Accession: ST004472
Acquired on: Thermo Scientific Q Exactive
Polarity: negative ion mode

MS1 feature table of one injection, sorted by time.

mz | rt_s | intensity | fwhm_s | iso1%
169.040 | 221 | 9.6e4 | 30 | -
158.039 | 221 | 6.0e4 | 14 | -
143.990 | 222 | 1.9e5 | 7 | 10
255.104 | 222 | 1.1e5 | 14 | -
143.990 | 223 | 1.7e5 | 2 | 11
120.045 | 223 | 9.4e4 | 18 | -
357.175 | 223 | 5.2e4 | 14 | -
329.152 | 224 | 6.2e4 | 11 | 20
295.183 | 224 | 5.0e4 | 9 | -
92.050 | 224 | 1.9e5 | 11 | -
211.036 | 224 | 1.3e5 | 18 | -
129.009 | 224 | 4.6e4 | 22 | -
95.010 | 224 | 4.1e4 | 4 | -
200.092 | 225 | 5.4e4 | 16 | -
236.105 | 226 | 2.9e5 | 12 | 14
241.073 | 226 | 6.1e4 | 12 | -
356.171 | 226 | 2.7e5 | 14 | -
264.008 | 226 | 1.7e5 | 16 | -
241.217 | 226 | 1.3e5 | 15 | -
181.941 | 226 | 6.0e4 | 10 | -
144.100 | 227 | 1.3e5 | 5 | -
143.991 | 229 | 7.9e4 | 9 | -
188.905 | 229 | 5.9e4 | 55 | -
92.025 | 229 | 4.8e4 | 24 | -
143.990 | 230 | 1.2e5 | 9 | -
106.041 | 230 | 6.6e4 | 3 | -
144.101 | 231 | 9.0e4 | 5 | -
95.010 | 231 | 3.8e4 | 6 | -
158.125 | 232 | 1.5e5 | 4 | -
158.124 | 234 | 3.4e5 | 9 | -
158.125 | 236 | 2.7e5 | 4 | -
181.077 | 237 | 2.3e5 | 16 | 12
214.055 | 237 | 8.7e4 | 26 | -
157.998 | 239 | 2.6e5 | 10 | 9
158.125 | 240 | 2.3e5 | 12 | -
158.124 | 243 | 2.7e5 | 9 | -
157.998 | 243 | 1.9e5 | 14 | -
161.108 | 243 | 4.8e4 | 71 | -
221.104 | 244 | 1.1e5 | 64 | -
233.154 | 244 | 7.5e4 | 208 | -
